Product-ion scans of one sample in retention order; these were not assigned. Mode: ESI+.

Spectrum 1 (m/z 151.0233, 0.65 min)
- 50-100%: 68.9821
- 20-50%: 66.0175 / 110.0080
- 5-20%: 69.9811 / 70.9808 / 82.0147 / 86.9931 / 96.9895 / 128.0192
- 0-5%: 67.0190 / 68.0217 / 77.0364 / 84.0122 / 97.9893 / 100.0250 / 111.0086 / 112.0075 / 130.0151

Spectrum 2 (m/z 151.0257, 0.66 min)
- 50-100%: 68.9817
- 20-50%: 66.0187 / 82.0131 / 86.9923 / 110.0085 / 128.0178
- 5-20%: 69.9838 / 70.9801 / 83.0148 / 96.9893 / 100.0238 / 112.0100
- 0-5%: 67.0223 / 68.0167 / 84.0114 / 87.9937 / 111.0091 / 129.0185

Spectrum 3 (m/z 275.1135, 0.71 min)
- 50-100%: 113.0718
- 20-50%: 95.0594
- 5-20%: 85.0311 / 97.0355 / 114.0782

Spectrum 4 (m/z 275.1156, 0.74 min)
- 50-100%: 113.0716
- 20-50%: 95.0620
- 5-20%: 85.0281 / 114.0734
- 0-5%: 69.0359 / 96.0621

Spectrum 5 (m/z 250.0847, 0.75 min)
- 50-100%: 97.0290 / 136.0603
- 5-20%: 69.0311
- 0-5%: 98.0330 / 137.0652 / 162.0746

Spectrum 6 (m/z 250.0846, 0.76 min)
- 50-100%: 97.0284
- 20-50%: 136.0614
- 0-5%: 69.0320 / 98.0296 / 137.0645 / 190.0705

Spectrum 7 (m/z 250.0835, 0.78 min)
- 50-100%: 97.0280
- 20-50%: 136.0622
- 5-20%: 69.0314
- 0-5%: 66.8917 / 98.0299 / 135.0529 / 136.1398 / 137.0645 / 162.0765 / 190.0797

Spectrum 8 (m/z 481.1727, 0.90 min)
- 50-100%: 113.0710
- 5-20%: 95.0616 / 114.0727 / 207.0665 / 481.1756
- 0-5%: 175.0384 / 208.0756 / 351.1144 / 369.1168

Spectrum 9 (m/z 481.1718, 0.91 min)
- 50-100%: 113.0708
- 5-20%: 95.0604 / 114.0745 / 207.0659
- 0-5%: 208.0671 / 351.1094

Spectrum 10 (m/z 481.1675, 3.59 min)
- 50-100%: 113.0718
- 5-20%: 95.0621 / 114.0747 / 207.0706
- 0-5%: 131.0685 / 175.0384

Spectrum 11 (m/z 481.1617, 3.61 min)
- 50-100%: 113.0720
- 5-20%: 95.0607 / 114.0751 / 207.0645

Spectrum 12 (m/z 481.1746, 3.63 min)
- 50-100%: 113.0716
- 20-50%: 207.0627
- 5-20%: 95.0590
- 0-5%: 114.0777 / 121.0328 / 175.0312 / 207.1014 / 348.1294 / 351.1095

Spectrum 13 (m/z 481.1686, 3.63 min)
- 50-100%: 113.0709
- 5-20%: 95.0596 / 207.0602
- 0-5%: 114.0731 / 179.0739 / 223.1359 / 351.1262

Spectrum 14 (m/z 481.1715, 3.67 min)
- 50-100%: 113.0705
- 5-20%: 95.0620 / 114.0749 / 207.0645 / 481.1767
- 0-5%: 175.0399 / 193.1523 / 208.0701 / 225.0897 / 319.1160 / 351.1105 / 352.1081

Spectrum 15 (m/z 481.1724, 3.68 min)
- 50-100%: 113.0709
- 5-20%: 95.0599 / 114.0746 / 207.0676 / 481.1702
- 0-5%: 175.0407 / 208.0652 / 309.7419

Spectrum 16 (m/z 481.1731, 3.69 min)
- 50-100%: 113.0710
- 5-20%: 95.0605 / 114.0736 / 207.0638
- 0-5%: 68.0544 / 208.0639 / 369.1117

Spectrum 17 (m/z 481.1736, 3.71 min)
- 50-100%: 113.0710
- 5-20%: 95.0595 / 114.0719 / 207.0635
- 0-5%: 81.0430 / 207.1264 / 208.0657 / 208.1209 / 352.1128 / 401.1711 / 481.1768

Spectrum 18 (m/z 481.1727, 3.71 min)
- 50-100%: 113.0704
- 5-20%: 95.0608 / 114.0728 / 207.0656
- 0-5%: 68.0476 / 127.0461 / 175.0439 / 208.0689 / 351.1154 / 369.1271

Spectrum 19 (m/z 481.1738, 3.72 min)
- 50-100%: 113.0707
- 5-20%: 95.0594 / 207.0657 / 481.1795
- 0-5%: 96.0659 / 114.0724 / 133.0520 / 147.0373 / 175.0406 / 208.0655 / 360.1983

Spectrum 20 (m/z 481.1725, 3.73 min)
- 50-100%: 113.0708
- 5-20%: 95.0623 / 207.0633
- 0-5%: 114.0757 / 175.0398 / 208.0678 / 275.1643 / 351.1092

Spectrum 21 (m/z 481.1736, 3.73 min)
- 50-100%: 113.0706
- 5-20%: 95.0597 / 114.0725 / 207.0659
- 0-5%: 175.0455 / 208.0675 / 369.0947 / 369.1368

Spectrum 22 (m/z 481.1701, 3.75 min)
- 50-100%: 113.0709
- 5-20%: 95.0617 / 114.0742 / 207.0640
- 0-5%: 113.1183 / 175.0395 / 208.0761 / 209.0708 / 369.1352

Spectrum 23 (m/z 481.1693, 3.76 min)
- 50-100%: 113.0707
- 5-20%: 95.0597 / 114.0734 / 207.0654
- 0-5%: 208.0699 / 369.1166

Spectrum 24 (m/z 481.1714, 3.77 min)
- 50-100%: 113.0710
- 5-20%: 95.0599 / 114.0734 / 207.0657
- 0-5%: 175.0431 / 208.0685 / 369.1154

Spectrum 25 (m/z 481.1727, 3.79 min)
- 50-100%: 113.0709
- 5-20%: 95.0607 / 114.0727 / 207.0654
- 0-5%: 68.0494 / 208.0698 / 351.1083

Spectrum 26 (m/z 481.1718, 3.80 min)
- 50-100%: 113.0711
- 5-20%: 95.0605 / 114.0726 / 207.0652
- 0-5%: 208.0718 / 351.1069 / 481.1754

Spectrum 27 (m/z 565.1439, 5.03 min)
- 50-100%: 409.0916 / 427.1024 / 511.1229 / 529.1352
- 20-50%: 207.0624 / 379.0792 / 391.0811 / 445.1078 / 457.1123 / 469.1082 / 481.1191 / 493.1137 / 499.1159 / 512.1154 / 530.1526 / 547.1394
- 5-20%: 410.1014 / 428.1012

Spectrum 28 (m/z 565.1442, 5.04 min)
- 50-100%: 379.0828 / 409.0917 / 427.1020 / 511.1219 / 529.1328 / 547.1454
- 20-50%: 207.0625 / 325.0684 / 397.0914 / 428.1071 / 445.1120 / 457.1063 / 469.1075 / 481.1109 / 493.1174 / 499.1222 / 500.1257 / 530.1360

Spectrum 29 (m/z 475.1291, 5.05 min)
- 50-100%: 207.0649
- 5-20%: 175.0399 / 208.0765
- 0-5%: 119.0478 / 135.1227 / 141.0175 / 147.0419

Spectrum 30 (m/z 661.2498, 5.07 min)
- 50-100%: 113.0713
- 20-50%: 661.2568
- 5-20%: 95.0618 / 114.0762 / 241.0345 / 613.2263 / 643.2351
- 0-5%: 649.6981

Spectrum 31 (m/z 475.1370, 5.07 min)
- 50-100%: 207.0664
- 5-20%: 175.0444 / 208.0711
- 0-5%: 85.0310 / 159.0237 / 176.0399 / 181.0434 / 245.0928 / 374.0529

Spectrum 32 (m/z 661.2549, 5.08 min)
- 50-100%: 113.0717 / 661.2492
- 5-20%: 95.0604 / 114.0713 / 166.0698 / 177.0548 / 194.0916 / 351.1135 / 613.3018 / 643.1877

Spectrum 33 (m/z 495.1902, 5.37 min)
- 50-100%: 113.0712
- 20-50%: 221.0786
- 5-20%: 95.0591 / 114.0730 / 358.7138 / 495.1953
- 0-5%: 95.0985

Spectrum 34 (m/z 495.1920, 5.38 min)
- 50-100%: 113.0701
- 5-20%: 95.0606 / 114.0719 / 221.0797
- 0-5%: 166.0686 / 293.1265 / 383.1654 / 495.1904

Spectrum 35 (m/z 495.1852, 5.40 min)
- 50-100%: 113.0712
- 5-20%: 95.0596 / 221.0796
- 0-5%: 114.0750 / 166.0640 / 168.1204 / 333.1879

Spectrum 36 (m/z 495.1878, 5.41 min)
- 50-100%: 113.0701
- 5-20%: 95.0607 / 221.0755
- 0-5%: 114.0751 / 166.0768 / 179.0501 / 219.1591 / 333.2052

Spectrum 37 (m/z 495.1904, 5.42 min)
- 50-100%: 113.0704
- 5-20%: 95.0579 / 114.0723 / 221.0781
- 0-5%: 68.0470 / 107.0799 / 121.0263

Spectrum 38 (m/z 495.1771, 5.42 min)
- 50-100%: 113.0703
- 5-20%: 95.0601 / 114.0734 / 221.0809
- 0-5%: 151.1143 / 179.0558 / 333.1378

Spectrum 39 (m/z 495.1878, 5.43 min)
- 50-100%: 113.0705
- 5-20%: 95.0614 / 221.0772
- 0-5%: 114.0730 / 114.1011 / 121.0254 / 166.0687 / 206.0613 / 207.0576 / 333.1333 / 365.1208

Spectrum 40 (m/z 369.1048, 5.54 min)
- 50-100%: 207.0660
- 20-50%: 175.0379 / 208.0650
- 5-20%: 81.0298 / 85.0258 / 109.0250 / 119.0436 / 146.0760 / 147.0435 / 149.0920 / 184.0684

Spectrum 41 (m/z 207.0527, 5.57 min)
- 50-100%: 91.0533 / 119.0478
- 20-50%: 118.0379 / 132.0206 / 147.0417
- 5-20%: 76.0298 / 80.0596 / 89.0357 / 90.0461 / 91.0932 / 93.0334 / 104.0256 / 117.0340 / 121.0256 / 135.0420 / 136.0485 / 149.0246 / 175.0380

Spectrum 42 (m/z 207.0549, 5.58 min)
- 50-100%: 91.0548 / 119.0480
- 20-50%: 147.0479
- 5-20%: 77.0369 / 78.0426 / 79.0560 / 89.0396 / 101.0348 / 108.0668 / 132.0198 / 133.0384 / 135.0468 / 146.0315 / 149.0248 / 175.0393 / 179.0714 / 189.1205 / 192.0443

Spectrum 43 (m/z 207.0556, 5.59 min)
- 50-100%: 91.0543 / 119.0491
- 20-50%: 147.0431
- 5-20%: 65.0395 / 78.0445 / 89.0378 / 92.0581 / 108.0561 / 117.0322 / 118.0411 / 121.0295 / 132.0199 / 135.0468 / 148.0531 / 149.0210 / 157.0337 / 164.0533 / 179.0762

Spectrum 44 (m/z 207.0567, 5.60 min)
- 50-100%: 91.0541
- 20-50%: 119.0477 / 132.0196 / 147.0422
- 5-20%: 77.0384 / 89.0386 / 92.0624 / 101.0392 / 118.0414 / 136.0504 / 146.0317 / 148.0450 / 149.0206 / 160.0119 / 164.0502 / 179.0673
- 0-5%: 90.0480 / 121.0285

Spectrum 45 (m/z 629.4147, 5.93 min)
- 50-100%: 219.1739 / 297.2043
- 20-50%: 201.1640 / 237.1861
- 5-20%: 119.0930 / 147.1090 / 161.1328 / 191.1793 / 220.1824 / 238.1779 / 238.2059 / 255.2089 / 263.1378 / 298.2036 / 315.2200 / 316.2065

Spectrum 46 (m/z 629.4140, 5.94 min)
- 50-100%: 219.1756 / 297.2032
- 20-50%: 237.1860 / 315.2222
- 5-20%: 161.1258 / 191.1880 / 192.1803 / 201.1657 / 207.0654 / 220.1793 / 238.1905 / 261.1747 / 298.2097 / 316.2361 / 421.2453
- 0-5%: 159.1261

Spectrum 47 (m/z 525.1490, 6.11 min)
- 50-100%: 207.0649
- 5-20%: 139.0358 / 149.0988 / 157.0493 / 175.0382 / 177.0561 / 208.0719 / 219.0625 / 351.0986 / 369.1175
- 0-5%: 353.0748 / 467.2873

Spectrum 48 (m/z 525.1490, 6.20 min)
- 50-100%: 207.0647
- 5-20%: 139.0351 / 157.0502 / 175.0383 / 177.0712 / 208.0675 / 208.0964 / 369.1216
- 0-5%: 131.0542 / 138.0887 / 147.0407 / 219.1015 / 220.1089 / 351.1059

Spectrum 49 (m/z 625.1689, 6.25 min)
- 50-100%: 317.0662
- 5-20%: 85.0262 / 129.0546 / 207.0629 / 318.0687
- 0-5%: 71.0492 / 145.0507 / 147.0632 / 148.1240 / 163.0452 / 283.1294 / 325.1262 / 421.1945 / 479.1242 / 479.1974 / 480.2263 / 623.3929

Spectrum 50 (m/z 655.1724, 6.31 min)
- 50-100%: 347.0761
- 20-50%: 348.0776
- 5-20%: 85.0268 / 129.0507 / 145.0517 / 147.0660 / 207.0714 / 509.1296
- 0-5%: 175.0488 / 177.1036 / 505.1099

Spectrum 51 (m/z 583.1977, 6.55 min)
- 50-100%: 207.0656
- 5-20%: 197.0775 / 208.0728 / 351.1088 / 369.1465
- 0-5%: 179.0684

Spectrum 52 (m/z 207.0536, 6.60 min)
- 50-100%: 91.0536
- 20-50%: 119.0482 / 147.0465
- 5-20%: 65.0381 / 77.0370 / 79.0529 / 89.0366 / 93.0677 / 118.0398 / 120.0510 / 121.0365 / 129.0437 / 132.0200 / 133.0276 / 149.0248 / 162.0290 / 164.0473 / 179.0734

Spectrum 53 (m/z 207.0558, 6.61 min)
- 50-100%: 91.0532 / 147.0445
- 20-50%: 119.0486
- 5-20%: 65.0413 / 76.0301 / 79.0646 / 89.0412 / 90.0465 / 104.0247 / 118.0373 / 120.0537 / 132.0239 / 135.0459 / 136.0541 / 149.0255 / 175.0452 / 176.0456 / 179.0711

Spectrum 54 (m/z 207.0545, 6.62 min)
- 50-100%: 91.0534
- 20-50%: 119.0490 / 132.0181 / 147.0434
- 5-20%: 65.0378 / 89.0377 / 107.0836 / 117.0396 / 118.0410 / 120.0547 / 121.0353 / 134.0312 / 135.0423 / 136.0522 / 149.0220 / 157.0366 / 175.0359 / 179.0729

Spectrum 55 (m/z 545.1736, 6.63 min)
- 50-100%: 207.0650
- 5-20%: 175.0344 / 208.0700 / 351.1103 / 369.1168
- 0-5%: 175.0811 / 176.0327 / 207.1429 / 240.1001

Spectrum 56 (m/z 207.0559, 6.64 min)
- 50-100%: 91.0546 / 119.0503
- 20-50%: 132.0196 / 147.0406
- 5-20%: 77.0441 / 79.0609 / 90.0450 / 117.0329 / 121.0253 / 134.0377 / 136.0586 / 145.0300 / 148.0451 / 149.0271 / 157.0410 / 164.0458 / 175.0345 / 179.0670

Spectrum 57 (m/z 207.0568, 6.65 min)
- 50-100%: 91.0546 / 119.0487
- 20-50%: 147.0450
- 5-20%: 65.0372 / 76.0315 / 89.0367 / 90.0474 / 92.0569 / 104.0254 / 107.0498 / 118.0433 / 121.0247 / 129.0345 / 132.0195 / 146.0338 / 149.0280 / 164.0427 / 175.0362

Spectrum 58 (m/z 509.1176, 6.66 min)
- 50-100%: 347.0763
- 20-50%: 348.0814
- 5-20%: 85.0293 / 99.0558 / 207.0645 / 349.0818
- 0-5%: 91.0366 / 127.0373 / 145.0473 / 449.1605

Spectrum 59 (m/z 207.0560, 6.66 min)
- 50-100%: 91.0546 / 119.0489
- 20-50%: 132.0205 / 147.0444
- 5-20%: 65.0372 / 77.0358 / 89.0371 / 92.0582 / 104.0247 / 117.0332 / 118.0396 / 121.0257 / 133.0265 / 135.0433 / 149.0274 / 157.0375 / 164.0461 / 179.0680

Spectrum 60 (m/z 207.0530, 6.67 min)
- 50-100%: 91.0543 / 119.0489
- 20-50%: 132.0216 / 147.0448
- 5-20%: 65.0378 / 77.0385 / 89.0375 / 92.0556 / 117.0323 / 118.0384 / 121.0309 / 135.0439 / 149.0214 / 153.0561 / 162.0346 / 164.0425 / 175.0424 / 179.0701

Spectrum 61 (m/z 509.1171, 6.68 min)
- 50-100%: 347.0753
- 5-20%: 85.0279 / 97.0309 / 207.0681 / 348.0842 / 349.0726
- 0-5%: 125.0579 / 140.0314 / 145.0485 / 163.0825 / 169.1050 / 177.0451

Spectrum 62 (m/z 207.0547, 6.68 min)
- 50-100%: 91.0536 / 119.0492
- 20-50%: 132.0188 / 147.0464
- 5-20%: 65.0396 / 76.0281 / 79.0521 / 89.0381 / 104.0249 / 107.0482 / 117.0304 / 118.0382 / 120.0482 / 134.0320 / 135.0419 / 149.0237 / 175.0343 / 179.0731

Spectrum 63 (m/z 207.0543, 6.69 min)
- 50-100%: 91.0540 / 119.0486
- 20-50%: 132.0239 / 147.0427 / 149.0201
- 5-20%: 65.0408 / 76.0309 / 89.0365 / 90.0432 / 92.0591 / 117.0351 / 120.0468 / 121.0285 / 135.0428 / 136.0495 / 150.0252 / 157.0511 / 179.0631

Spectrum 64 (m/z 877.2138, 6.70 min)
- 50-100%: 207.0632
- 20-50%: 347.0741 / 715.1933
- 5-20%: 208.0715 / 351.1069 / 369.1161 / 509.1116 / 716.2041

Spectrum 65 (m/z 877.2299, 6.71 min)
- 50-100%: 207.0635
- 20-50%: 347.0741 / 715.1888
- 5-20%: 348.0903 / 369.1346 / 716.1933
- 0-5%: 347.1625 / 370.1454

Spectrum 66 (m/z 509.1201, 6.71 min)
- 50-100%: 347.0750
- 20-50%: 348.0847
- 5-20%: 85.0295 / 349.0877
- 0-5%: 69.0328 / 87.0434 / 97.0288 / 115.0337 / 127.0413 / 151.0705 / 207.0692

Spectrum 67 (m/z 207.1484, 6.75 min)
- 50-100%: 91.0548 / 119.0483
- 20-50%: 147.0447 / 149.0238
- 5-20%: 65.0351 / 77.0396 / 78.0442 / 79.0545 / 89.0393 / 89.0565 / 92.0592 / 108.0519 / 132.0188 / 133.0216 / 134.0337 / 135.0435 / 164.0482 / 179.0642

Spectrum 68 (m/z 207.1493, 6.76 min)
- 50-100%: 91.0529
- 20-50%: 119.0476 / 147.0418
- 5-20%: 65.0367 / 89.0388 / 92.0594 / 101.0391 / 118.0405 / 132.0201 / 135.0453 / 146.0324 / 179.0679 / 180.0739
- 0-5%: 107.0463 / 121.0288 / 136.0544 / 149.0228 / 175.0392

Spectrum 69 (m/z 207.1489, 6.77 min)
- 50-100%: 91.0539
- 20-50%: 119.0507 / 147.0435
- 5-20%: 65.0373 / 89.0386 / 104.0225 / 107.0477 / 118.0418 / 129.0382 / 132.0200 / 133.0227 / 135.0440 / 136.0483 / 149.0278 / 164.0400 / 175.0401 / 179.0723 / 179.0997

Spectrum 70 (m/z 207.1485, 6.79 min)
- 50-100%: 91.0550 / 119.0490
- 20-50%: 147.0427
- 5-20%: 65.0382 / 77.0360 / 89.0396 / 89.0598 / 117.0330 / 118.0378 / 121.0300 / 129.0291 / 132.0187 / 135.0443 / 136.0498 / 145.0292 / 149.0224 / 164.0482 / 179.0706

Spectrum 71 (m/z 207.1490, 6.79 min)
- 50-100%: 91.0553
- 20-50%: 119.0489 / 135.0426 / 147.0430
- 5-20%: 65.0383 / 89.0393 / 92.0575 / 104.0292 / 117.0346 / 118.0367 / 120.0517 / 132.0243 / 145.0265 / 146.0337 / 148.0478 / 149.0219 / 164.0401 / 179.0665

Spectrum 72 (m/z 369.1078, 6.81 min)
- 50-100%: 175.0378 / 207.0648
- 5-20%: 81.0334 / 109.0395 / 119.0452 / 127.0351 / 147.0455 / 157.0359 / 176.0391 / 208.0641
- 0-5%: 129.0363

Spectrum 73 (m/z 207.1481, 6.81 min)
- 50-100%: 91.0545
- 20-50%: 119.0480 / 132.0185 / 147.0430
- 5-20%: 65.0384 / 76.0294 / 79.0525 / 89.0364 / 105.0293 / 117.0373 / 118.0394 / 121.0239 / 134.0305 / 136.0602 / 148.0441 / 149.0202 / 162.0282 / 179.0708

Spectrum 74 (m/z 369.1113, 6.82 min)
- 50-100%: 207.0646
- 20-50%: 175.0394
- 5-20%: 81.0352 / 85.0267 / 147.0393 / 176.0403 / 208.0715 / 225.0734 / 351.1109 / 352.0860
- 0-5%: 101.0657 / 119.0519 / 151.0709 / 160.0905 / 180.1052 / 263.0679 / 290.0080

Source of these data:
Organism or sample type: Eremophila latrobei
Mass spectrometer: micrOTOF-Q II
Study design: Leaf extracts of 291 species and subspecies of the plant tribe Myoporeae, mainly Eremophila, were profiled by untargeted LC-MS/MS to build a molecular network of chemical diversity. Samples are grouped by phylogenetic clade, leaf traits, pollination, distribution and traditional use. Pooled QC samples are included.
Run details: setting: eremean; material: leaf extract; phylogenetic clade: h10
Dataset: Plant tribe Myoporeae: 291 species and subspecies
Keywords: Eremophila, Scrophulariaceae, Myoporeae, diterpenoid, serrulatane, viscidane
